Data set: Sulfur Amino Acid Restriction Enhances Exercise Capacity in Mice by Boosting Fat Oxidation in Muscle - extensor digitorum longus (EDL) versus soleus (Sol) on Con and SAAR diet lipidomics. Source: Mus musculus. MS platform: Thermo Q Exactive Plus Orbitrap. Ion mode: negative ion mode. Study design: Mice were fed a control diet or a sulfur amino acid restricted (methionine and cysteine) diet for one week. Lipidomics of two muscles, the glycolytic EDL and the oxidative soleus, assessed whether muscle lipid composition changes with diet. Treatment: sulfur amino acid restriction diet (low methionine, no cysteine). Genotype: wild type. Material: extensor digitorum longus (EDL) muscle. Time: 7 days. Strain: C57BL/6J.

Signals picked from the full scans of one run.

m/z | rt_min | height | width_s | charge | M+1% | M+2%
477.187 | 7.80 | 2.2e5 | 11 | - | - | -
587.265 | 7.80 | 1.8e5 | 11 | - | - | -
333.220 | 7.80 | 1.6e5 | 11 | - | - | -
398.159 | 7.80 | 1.6e5 | 8 | - | - | -
601.361 | 7.80 | 1.5e5 | 10 | - | - | -
349.215 | 7.80 | 1.5e5 | 25 | - | - | -
595.422 | 7.80 | 1.4e5 | 50 | - | - | -
571.386 | 7.80 | 1.3e5 | 50 | - | - | -
421.259 | 7.80 | 1.3e5 | 32 | - | - | -
399.312 | 7.82 | 9.7e5 | 15 | 1 | 21 | -
469.354 | 7.82 | 6.5e5 | 39 | 1 | 27 | -
427.210 | 7.82 | 4.1e5 | 13 | 1 | 30 | -
555.390 | 7.82 | 2.5e5 | 43 | - | - | -
263.950 | 7.82 | 2.1e5 | 70 | - | - | -
581.406 | 7.82 | 1.9e5 | 60 | - | - | -
338.208 | 7.82 | 1.8e5 | 10 | - | - | -
567.390 | 7.82 | 1.7e5 | 54 | - | - | -
484.373 | 7.82 | 1.7e5 | 19 | - | - | -
435.275 | 7.82 | 1.5e5 | 60 | - | - | -
532.349 | 7.82 | 1.5e5 | 19 | - | - | -
309.102 | 7.82 | 1.5e5 | 57 | - | - | -
489.278 | 7.82 | 1.4e5 | 11 | - | - | -
230.155 | 7.82 | 1.4e5 | 6 | - | - | -
245.103 | 7.82 | 1.2e5 | 59 | - | - | -
417.265 | 7.82 | 1.2e5 | 63 | - | - | -
775.530 | 7.84 | 9.2e5 | 8 | 1 | 48 | -
481.354 | 7.84 | 3.9e5 | 52 | - | - | -
807.556 | 7.84 | 2.4e5 | 6 | - | - | -
471.370 | 7.84 | 2.0e5 | 45 | - | - | -
372.218 | 7.84 | 1.9e5 | 7 | - | - | -
553.375 | 7.84 | 1.9e5 | 68 | - | - | -
357.171 | 7.84 | 1.8e5 | 8 | - | - | -
485.385 | 7.84 | 1.7e5 | 56 | - | - | -
409.200 | 7.84 | 1.6e5 | 10 | - | - | -
279.139 | 7.84 | 1.6e5 | 19 | - | - | -
529.374 | 7.84 | 1.4e5 | 33 | - | - | -
524.337 | 7.84 | 1.4e5 | 6 | - | - | -
505.331 | 7.84 | 1.4e5 | 24 | - | - | -
755.378 | 7.84 | 1.2e5 | 8 | - | - | -
497.319 | 7.87 | 9.2e5 | 10 | 1 | 28 | 30
603.369 | 7.87 | 5.3e5 | 10 | 1 | 43 | -
447.326 | 7.87 | 2.4e5 | 8 | - | - | -
801.549 | 7.87 | 1.8e5 | 6 | - | - | -
273.186 | 7.87 | 1.7e5 | 18 | - | - | -
551.396 | 7.87 | 1.6e5 | 43 | - | - | -
565.411 | 7.87 | 1.3e5 | 68 | - | - | -
477.283 | 7.87 | 1.2e5 | 24 | - | - | -
349.238 | 7.89 | 7.4e5 | 21 | 1 | 22 | -
483.369 | 7.89 | 5.1e5 | 56 | - | - | -
554.302 | 7.89 | 2.3e5 | 15 | - | - | -
325.202 | 7.89 | 2.1e5 | 14 | - | - | -
543.317 | 7.89 | 2.0e5 | 13 | - | - | -
476.278 | 7.89 | 1.8e5 | 20 | - | - | -
329.161 | 7.89 | 1.6e5 | 14 | - | - | -
375.254 | 7.89 | 1.5e5 | 63 | - | - | -
431.243 | 7.89 | 1.5e5 | 18 | - | - | -
391.249 | 7.89 | 1.4e5 | 78 | - | - | -
369.183 | 7.89 | 1.3e5 | 35 | - | - | -
382.235 | 7.89 | 1.2e5 | 10 | - | - | -
555.319 | 7.91 | 6.2e5 | 13 | 1 | 40 | -
261.150 | 7.91 | 3.7e5 | 13 | - | - | -
403.262 | 7.91 | 3.3e5 | 11 | - | - | -
660.350 | 7.91 | 3.0e5 | 14 | - | - | -
531.273 | 7.91 | 3.0e5 | 10 | - | - | -
539.396 | 7.91 | 2.7e5 | 57 | - | - | -
430.353 | 7.91 | 2.6e5 | 17 | - | - | -
383.317 | 7.91 | 2.5e5 | 26 | - | - | -
504.309 | 7.91 | 2.4e5 | 17 | - | - | -
569.406 | 7.91 | 2.2e5 | 45 | - | - | -
431.293 | 7.91 | 2.1e5 | 19 | - | - | -
449.290 | 7.91 | 1.7e5 | 39 | - | - | -
443.244 | 7.91 | 1.6e5 | 7 | - | - | -
238.985 | 7.91 | 1.4e5 | 8 | - | - | -
313.275 | 7.94 | 1.0e6 | 13 | 1 | 24 | -
451.343 | 7.94 | 5.1e5 | 25 | - | - | -
500.278 | 7.94 | 3.2e5 | 11 | 1 | 35 | -
457.354 | 7.94 | 2.4e5 | 28 | - | - | -
393.265 | 7.94 | 2.1e5 | 52 | - | - | -
694.394 | 7.94 | 2.1e5 | 17 | - | - | -
421.205 | 7.94 | 1.8e5 | 13 | - | - | -
292.164 | 7.94 | 1.8e5 | 28 | - | - | -
507.369 | 7.94 | 1.4e5 | 63 | - | - | -
455.338 | 7.96 | 1.2e6 | 20 | 1 | 32 | -
495.369 | 7.96 | 2.7e5 | 43 | - | - | -
581.298 | 7.96 | 2.6e5 | 7 | - | - | -
285.186 | 7.96 | 1.8e5 | 18 | - | - | -
607.423 | 7.96 | 1.7e5 | 13 | - | - | -
380.251 | 7.96 | 1.7e5 | 35 | - | - | -
301.239 | 7.96 | 1.7e5 | 14 | - | - | -
606.281 | 7.96 | 1.4e5 | 6 | - | - | -
762.421 | 7.96 | 1.4e5 | 10 | - | - | -
373.045 | 7.96 | 1.4e5 | 7 | - | - | -
405.265 | 7.96 | 1.3e5 | 66 | - | - | -
500.368 | 7.96 | 1.2e5 | 8 | - | - | -
333.156 | 7.96 | 1.2e5 | 11 | - | - | -
763.426 | 7.96 | 1.2e5 | 8 | - | - | -
703.407 | 7.98 | 6.5e5 | 11 | 1 | 45 | -
519.348 | 7.98 | 2.0e5 | 13 | - | - | -
584.272 | 7.98 | 1.4e5 | 7 | - | - | -
505.314 | 7.98 | 1.2e5 | 22 | - | - | -
